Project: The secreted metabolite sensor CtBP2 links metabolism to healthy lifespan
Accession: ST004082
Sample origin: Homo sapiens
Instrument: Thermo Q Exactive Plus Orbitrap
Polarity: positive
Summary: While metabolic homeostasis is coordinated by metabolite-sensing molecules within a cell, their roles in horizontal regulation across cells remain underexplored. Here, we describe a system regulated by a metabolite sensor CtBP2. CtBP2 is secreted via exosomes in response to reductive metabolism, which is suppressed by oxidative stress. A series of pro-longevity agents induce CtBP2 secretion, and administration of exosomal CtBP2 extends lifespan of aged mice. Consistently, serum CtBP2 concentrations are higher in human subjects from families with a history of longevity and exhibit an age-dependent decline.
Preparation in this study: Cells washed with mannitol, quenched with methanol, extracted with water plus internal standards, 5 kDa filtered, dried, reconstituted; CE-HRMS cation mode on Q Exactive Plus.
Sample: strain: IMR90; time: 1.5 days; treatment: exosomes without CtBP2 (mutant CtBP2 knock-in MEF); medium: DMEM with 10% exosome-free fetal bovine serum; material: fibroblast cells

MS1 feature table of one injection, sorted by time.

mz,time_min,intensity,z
224.128,8.32,2.4e4,-
129.664,8.32,2.1e4,-
334.185,8.32,2.0e4,-
136.592,8.32,1.8e4,-
133.010,8.32,1.5e4,-
133.078,8.32,1.3e4,-
754.080,8.33,7.6e4,-
294.154,8.33,3.0e4,-
741.085,8.33,1.9e4,-
103.052,8.33,1.3e4,-
266.111,8.33,1.3e4,-
306.154,8.34,1.5e4,-
88.039,8.34,1.2e4,-
133.080,8.35,3.2e4,-
142.068,8.35,1.6e4,-
149.002,8.35,1.6e4,-
667.086,8.36,1.9e4,-
261.108,8.36,1.2e4,-
260.160,8.37,9.5e4,1
263.146,8.37,2.6e4,-
249.155,8.37,2.3e4,-
269.113,8.37,1.2e4,-
264.575,8.38,2.8e4,2
106.050,8.38,1.5e4,-
201.112,8.38,1.3e4,-
270.593,8.39,5.8e4,2
69.113,8.39,3.9e4,-
391.283,8.39,2.3e4,-
215.128,8.39,1.6e4,1
141.091,8.39,1.5e4,-
61.040,8.39,1.3e4,-
150.969,8.40,1.4e5,1
279.170,8.40,1.0e5,1
168.979,8.40,4.1e4,-
164.984,8.40,3.3e4,-
181.987,8.40,2.8e4,-
118.050,8.40,2.6e4,-
194.117,8.40,2.1e4,-
90.055,8.40,1.7e4,-
205.143,8.40,1.6e4,-
136.953,8.40,1.4e4,-
221.990,8.40,1.4e4,-
659.984,8.41,2.8e4,1
278.080,8.41,1.6e4,2
111.011,8.41,1.3e4,-
286.176,8.41,1.2e4,-
148.097,8.42,5.1e4,1
248.087,8.42,4.5e4,1
346.221,8.42,3.6e4,1
167.013,8.42,3.0e4,-
157.086,8.42,1.2e4,-
262.103,8.43,3.0e4,1
209.059,8.43,2.7e4,-
279.100,8.43,1.8e4,-
77.023,8.43,1.5e4,-
302.134,8.43,1.5e4,-
320.242,8.43,6.7e4,1
276.155,8.43,2.6e4,-
258.279,8.43,1.4e4,1
84.044,8.44,9.6e4,-
278.145,8.44,4.4e4,-
131.053,8.44,3.1e4,-
274.176,8.44,3.1e4,-
150.051,8.44,1.3e4,-
233.113,8.45,1.2e5,-
771.078,8.45,5.4e4,-
278.572,8.45,2.8e4,-
150.036,8.45,2.5e4,-
496.213,8.45,1.9e4,-
150.053,8.45,1.9e4,-
87.026,8.45,1.8e4,-
354.193,8.45,1.3e4,-
247.128,8.46,1.1e5,1
150.054,8.46,6.9e4,-
74.023,8.46,2.3e4,-
281.149,8.46,2.1e4,-
75.031,8.46,1.9e4,-
150.066,8.46,1.8e4,-
288.191,8.46,1.5e4,-
343.160,8.47,9.5e4,-
768.095,8.47,6.6e4,1
73.065,8.47,6.2e4,-
489.230,8.47,5.2e4,-
828.730,8.48,8.7e4,3
731.352,8.48,7.5e4,-
658.316,8.48,5.6e4,-
131.047,8.48,4.9e4,-
147.420,8.48,3.9e4,-
149.092,8.48,3.9e4,-
295.128,8.48,3.6e4,-
117.102,8.48,3.4e4,-
493.133,8.48,3.1e4,-
147.324,8.48,3.0e4,-
458.188,8.48,2.9e4,-
100.076,8.48,1.4e4,-
304.805,8.48,1.4e4,-
510.215,8.48,1.4e4,-
73.285,8.48,1.4e4,-
347.064,8.48,1.3e4,-
877.419,8.49,1.0e5,1
281.113,8.49,4.4e4,-
780.040,8.49,3.8e4,3
146.734,8.49,3.6e4,-
67.567,8.49,2.9e4,-
804.384,8.49,2.7e4,-
282.141,8.49,1.7e4,-
263.087,8.50,8.6e4,-
96.936,8.50,3.1e4,-
102.091,8.50,1.4e4,-
312.122,8.50,5.9e4,-
423.171,8.50,5.4e4,-
409.156,8.50,5.3e4,-
247.001,8.50,3.9e4,-
67.568,8.50,1.3e4,-
118.944,8.51,1.2e5,-
277.102,8.52,9.4e4,-
332.206,8.52,4.9e4,-
185.032,8.53,1.3e5,-
113.300,8.53,1.3e5,-
169.058,8.53,5.1e4,-
132.958,8.53,4.1e4,-
115.831,8.53,3.4e4,-
232.131,8.53,3.1e4,-
132.102,8.53,2.7e4,-
116.312,8.53,2.6e4,-
119.019,8.53,1.9e4,-
506.347,8.53,1.2e4,-
118.944,8.54,1.2e5,-
154.026,8.54,1.0e5,-
315.127,8.54,3.1e4,-
320.206,8.54,2.7e4,-
86.096,8.54,1.6e4,-
71.073,8.54,1.4e4,-
483.242,8.55,8.8e4,-
253.115,8.55,7.8e4,-
138.052,8.55,7.7e4,-
302.159,8.55,1.8e4,-
163.976,8.55,1.6e4,-
368.178,8.56,6.7e4,-
304.175,8.56,2.3e4,-
66.063,8.56,1.8e4,-
113.300,8.56,1.5e4,-
391.283,8.56,1.5e4,-
318.129,8.56,1.4e4,-
61.028,8.56,5.1e4,-
233.149,8.56,2.1e4,-
181.987,8.56,1.9e4,-
149.002,8.56,1.9e4,-
290.159,8.56,1.7e4,-
158.117,8.56,1.3e4,-
150.969,8.57,1.0e5,-
84.044,8.57,5.3e4,-
149.056,8.57,4.6e4,-
262.103,8.57,2.6e4,-
84.960,8.57,2.2e4,-
194.117,8.57,2.0e4,-
164.984,8.57,1.9e4,-
77.023,8.57,1.3e4,-
201.112,8.57,1.3e4,-
361.128,8.58,7.9e4,-
247.128,8.58,4.9e4,-
132.065,8.58,4.1e4,-
295.164,8.58,2.7e4,-
167.013,8.58,1.9e4,-
83.085,8.58,1.3e4,-
346.128,8.59,9.1e4,1
182.081,8.59,5.7e4,-
271.564,8.59,4.3e4,2
216.056,8.59,3.4e4,-
133.080,8.59,2.8e4,-
290.134,8.59,2.8e4,-
216.059,8.59,2.0e4,-
122.096,8.59,1.5e4,-
429.111,8.60,1.1e5,1
330.122,8.60,1.1e5,-
310.139,8.60,4.9e4,-
156.011,8.60,3.0e4,-
316.186,8.60,1.5e4,-
500.695,8.61,2.0e4,-
302.207,8.61,1.8e4,-
304.149,8.61,1.8e4,-
296.110,8.62,9.8e4,-
85.028,8.62,7.8e4,-
206.094,8.62,6.7e4,-
390.247,8.62,6.7e4,-
691.263,8.62,5.8e4,-
409.186,8.62,4.5e4,-
146.060,8.62,4.3e4,-
148.311,8.62,4.0e4,-
144.772,8.62,2.6e4,-
151.462,8.62,2.5e4,-
353.146,8.62,1.7e4,-
283.999,8.62,1.5e4,-
263.087,8.62,1.2e5,-
150.076,8.62,6.6e4,-
147.715,8.62,5.8e4,-
148.408,8.62,5.4e4,-
764.789,8.62,4.5e4,2
103.062,8.62,4.3e4,-
147.809,8.62,3.5e4,-
75.031,8.62,1.7e4,-
117.056,8.62,1.4e4,-
131.034,8.63,1.1e5,-
589.219,8.63,6.6e4,-
883.322,8.63,5.3e4,2
75.031,8.63,4.1e4,-
73.777,8.63,1.6e4,-
810.300,8.64,6.9e4,2
410.140,8.64,5.6e4,-
188.069,8.64,3.8e4,-
96.936,8.64,2.6e4,-
67.567,8.64,2.6e4,-
336.164,8.64,1.9e4,-
311.123,8.64,1.9e4,-
643.138,8.64,1.8e4,-
322.149,8.64,1.4e4,-
71.012,8.64,1.2e4,-
144.079,8.65,1.4e5,-
130.047,8.65,8.1e4,-
294.129,8.65,6.2e4,-
247.985,8.65,4.0e4,-
130.052,8.65,3.5e4,-
277.102,8.65,3.3e4,-
313.106,8.65,2.7e4,-
295.171,8.65,2.7e4,-
131.047,8.65,1.6e4,-
306.891,8.65,1.4e4,-
284.000,8.65,1.3e4,-
104.071,8.66,1.3e4,-
134.081,8.67,3.2e4,-
349.032,8.67,2.4e4,-
84.046,8.67,1.9e4,-
103.054,8.68,6.0e4,-
770.083,8.69,5.4e4,-
737.091,8.69,3.8e4,-
114.055,8.69,2.4e4,-
169.093,8.69,2.4e4,-
69.113,8.69,1.5e4,-
107.049,8.70,5.3e4,-
352.174,8.70,1.3e4,-
132.958,8.71,5.2e4,-
370.175,8.71,3.8e4,-
77.038,8.71,2.8e4,-
91.054,8.71,2.6e4,-
583.245,8.71,2.3e4,-
303.308,8.71,1.4e4,-
79.054,8.71,1.4e4,-
787.106,8.72,1.1e5,1
61.028,8.72,7.2e4,-
281.149,8.72,3.9e4,-
354.190,8.72,2.6e4,-
79.054,8.72,2.5e4,-
370.221,8.72,2.4e4,1
159.076,8.72,1.8e4,-
165.858,8.72,1.2e4,-
96.936,8.72,1.2e4,-
149.060,8.73,8.1e4,-
107.049,8.73,8.0e4,1
104.061,8.73,2.8e4,-
166.316,8.73,2.7e4,-
168.102,8.73,2.0e4,-
165.675,8.73,1.6e4,-
380.206,8.73,1.6e4,-
166.499,8.73,1.5e4,-
131.049,8.74,1.2e5,-
171.022,8.74,6.5e4,-
87.080,8.74,5.0e4,-
79.054,8.74,2.3e4,-
300.180,8.74,2.1e4,-
556.362,8.74,1.6e4,-
165.856,8.74,1.6e4,-
366.190,8.74,1.3e4,-
105.045,8.74,1.3e4,-
166.384,8.74,1.2e4,-
166.091,8.75,1.2e5,-
161.360,8.75,6.4e4,-
167.085,8.75,2.7e4,-
136.112,8.75,2.0e4,-
163.977,8.75,1.8e4,-
168.102,8.75,1.7e4,-
93.070,8.75,1.2e4,-
150.969,8.75,8.3e4,-
166.061,8.75,5.9e4,-
166.096,8.75,3.8e4,-
166.077,8.75,3.7e4,-
340.175,8.75,2.0e4,-
624.033,8.75,1.9e4,-
165.078,8.75,1.8e4,-
142.068,8.75,1.5e4,-
430.243,8.76,9.1e4,1
304.113,8.76,2.6e4,-
204.042,8.76,1.7e4,-
667.086,8.76,1.7e4,-
83.085,8.76,1.4e4,-
221.059,8.77,2.5e4,-
249.985,8.77,1.4e4,-
297.122,8.77,1.3e4,-
131.053,8.77,1.3e4,-
162.969,8.77,1.2e4,-
263.146,8.78,2.2e4,-
333.176,8.79,1.8e4,-
141.091,8.79,1.3e4,-
335.593,8.80,6.9e4,2
134.081,8.80,1.4e4,-
69.113,8.81,2.5e4,-
197.128,8.81,1.6e4,-
133.074,8.81,1.4e4,-
190.118,8.81,1.2e4,-
249.071,8.82,4.7e4,1
133.080,8.82,4.2e4,-
168.979,8.82,2.5e4,-
320.108,8.82,2.3e4,-
224.128,8.82,2.2e4,-
181.987,8.83,2.6e4,-
659.984,8.83,2.1e4,-
274.201,8.84,9.0e4,1
69.113,8.84,2.9e4,-
115.075,8.84,1.5e4,-
101.060,8.84,1.3e4,-
416.227,8.85,1.6e4,1
239.069,8.86,1.5e4,-
111.011,8.86,1.5e4,-
90.055,8.86,1.4e4,-
342.601,8.87,2.1e4,2
249.155,8.88,1.3e5,1
132.958,8.88,2.8e4,-
140.068,8.89,3.1e4,-
375.150,8.89,1.6e4,1
352.243,8.90,9.6e4,1
257.147,8.90,2.4e4,-
355.609,8.90,1.7e4,2
119.083,8.91,2.7e4,-
147.044,8.92,2.5e4,-
119.049,8.92,2.2e4,-
419.384,8.92,1.7e4,1
304.150,8.92,1.2e4,-
156.042,8.93,1.6e4,-
132.958,8.94,3.9e4,-
361.182,8.94,2.6e4,1
107.049,8.94,2.3e4,-
176.662,8.94,5.1e4,-
187.753,8.94,4.8e4,-
337.603,8.94,4.5e4,2
329.133,8.94,3.4e4,-
103.075,8.94,1.6e4,-
91.054,8.95,8.6e4,1
302.305,8.95,7.3e4,1
95.049,8.95,6.7e4,-
73.065,8.95,5.4e4,-
107.049,8.95,4.0e4,-
120.056,8.95,2.3e4,-
182.345,8.95,2.2e4,-
184.096,8.95,1.9e4,-
103.054,8.95,1.6e4,-
137.059,8.95,1.5e4,-
77.038,8.95,1.5e4,-
181.817,8.95,1.3e4,-
147.044,8.96,1.3e5,1
182.109,8.96,9.7e4,1
182.053,8.96,8.9e4,2
182.088,8.96,5.7e4,-
176.661,8.96,5.4e4,-
121.065,8.96,2.6e4,-
122.027,8.96,2.0e4,-
356.170,8.96,1.6e4,-
347.126,8.96,1.5e4,-
386.216,8.96,1.4e4,-
420.259,8.96,1.2e4,-
803.101,8.97,1.4e5,1
182.086,8.97,6.9e4,-
175.108,8.97,2.7e4,-
667.086,8.97,2.2e4,-
136.953,8.97,2.0e4,-
370.185,8.97,1.9e4,-
282.005,8.97,1.6e4,-
573.724,8.97,1.4e4,2
182.160,8.98,2.3e4,-
182.067,8.98,1.9e4,-
152.107,8.98,1.7e4,-
182.107,8.98,1.7e4,-
420.197,8.99,1.7e4,-
69.113,8.99,1.6e4,-
394.181,8.99,1.5e4,-
311.123,8.99,1.4e4,-
66.063,8.99,1.3e4,-
366.202,8.99,1.3e4,-
332.181,9.00,1.2e4,-
141.091,9.00,1.2e4,-
363.187,9.01,3.2e4,1
189.123,9.01,6.4e4,1
659.984,9.01,2.1e4,-
357.606,9.01,1.7e4,-
113.060,9.01,1.2e4,-
306.092,9.02,1.7e4,1
361.171,9.04,1.6e4,1
137.046,9.05,8.3e4,1
168.979,9.06,3.4e4,-
401.214,9.06,1.7e4,1
141.091,9.07,1.3e4,1
382.196,9.07,1.2e4,1
